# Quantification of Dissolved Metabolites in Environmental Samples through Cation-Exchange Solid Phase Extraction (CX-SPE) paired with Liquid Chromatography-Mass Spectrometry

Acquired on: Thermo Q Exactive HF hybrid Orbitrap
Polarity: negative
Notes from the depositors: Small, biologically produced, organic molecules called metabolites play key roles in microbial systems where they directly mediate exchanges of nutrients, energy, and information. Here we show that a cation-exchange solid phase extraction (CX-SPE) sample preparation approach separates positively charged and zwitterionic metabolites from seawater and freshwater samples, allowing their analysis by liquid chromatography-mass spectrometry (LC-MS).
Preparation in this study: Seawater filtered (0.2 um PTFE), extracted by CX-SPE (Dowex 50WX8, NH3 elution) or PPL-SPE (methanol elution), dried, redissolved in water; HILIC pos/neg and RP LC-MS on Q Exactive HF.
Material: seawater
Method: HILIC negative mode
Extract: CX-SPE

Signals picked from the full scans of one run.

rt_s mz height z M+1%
4 224.038 2.5e5 - -
4 242.049 2.4e5 - -
4 197.015 2.3e5 - -
4 198.022 1.6e5 - -
4 148.112 1.5e5 - -
4 91.042 1.2e5 - -
4 135.035 1.1e5 - -
4 157.999 7.6e4 - -
4 146.097 5.9e4 - -
4 91.980 5.5e4 - -
5 212.878 1.1e5 - -
5 73.016 1.1e5 - -
5 211.276 1.1e5 - -
5 172.007 6.6e4 - -
5 155.004 4.0e4 - -
6 212.133 1.0e5 - -
6 101.982 5.5e4 - -
6 97.003 4.7e4 - -
7 85.003 4.9e4 - -
8 93.008 2.6e5 - -
8 72.992 2.1e5 - -
8 71.013 1.8e5 - -
8 82.953 1.7e5 - -
8 115.920 1.3e5 - -
8 74.024 1.3e5 - -
8 63.991 1.2e5 - -
8 137.024 5.9e4 - -
8 94.004 5.2e4 - -
8 93.019 4.1e4 - -
9 134.035 2.9e5 - -
9 95.024 2.9e5 - -
9 98.024 2.8e5 - -
9 73.028 2.6e5 - -
9 112.998 2.5e5 - -
9 103.003 2.4e5 - -
9 195.906 2.4e5 - -
9 85.040 2.0e5 - -
9 112.985 1.8e5 - -
9 100.039 1.8e5 - -
9 138.066 1.5e5 - -
9 114.019 1.4e5 - -
9 178.903 8.0e4 - -
9 98.955 7.9e4 - -
9 196.903 7.2e4 - -
9 64.969 5.5e4 - -
9 126.030 5.3e4 - -
9 112.003 5.0e4 - -
9 134.059 5.0e4 - -
9 98.035 4.5e4 - -
10 122.967 1.6e5 - -
10 192.911 8.8e4 - -
10 122.024 6.1e4 - -
10 93.045 4.6e4 - -
10 166.014 4.4e4 - -
11 96.976 2.9e5 - -
12 169.834 6.1e4 - -
12 167.836 5.9e4 - -
13 212.130 1.1e5 - -
13 166.957 6.4e4 - -
13 127.076 5.6e4 - -
14 188.939 8.7e4 - -
14 339.905 6.4e4 - -
14 227.320 6.2e4 - -
15 96.008 2.0e5 - -
15 212.020 1.0e5 - -
15 128.009 6.5e4 - -
15 169.052 5.9e4 - -
15 257.240 5.3e4 - -
16 93.008 2.9e5 - -
16 116.024 2.2e5 - -
16 146.072 1.8e5 - -
16 200.094 1.6e5 - -
16 161.083 1.5e5 - -
16 156.056 1.3e5 - -
16 154.087 1.2e5 - -
16 108.019 1.0e5 - -
16 174.067 9.8e4 - -
16 104.024 7.9e4 - -
16 79.029 7.8e4 - -
16 204.089 7.7e4 - -
16 135.030 7.0e4 - -
16 155.035 6.1e4 - -
16 123.019 6.1e4 - -
16 243.100 6.0e4 - -
16 420.171 5.7e4 - -
16 151.051 5.2e4 - -
16 176.082 5.2e4 - -
16 146.046 5.1e4 - -
16 201.089 5.1e4 - -
16 211.074 4.5e4 - -
16 140.046 4.2e4 - -
16 73.016 4.0e4 - -
16 178.073 3.9e4 - -
18 167.053 1.2e5 - -
18 115.029 7.9e4 - -
18 193.073 5.2e4 - -
18 227.314 4.9e4 - -
18 200.057 4.2e4 - -
19 96.976 2.9e5 - -
19 61.027 6.4e4 - -
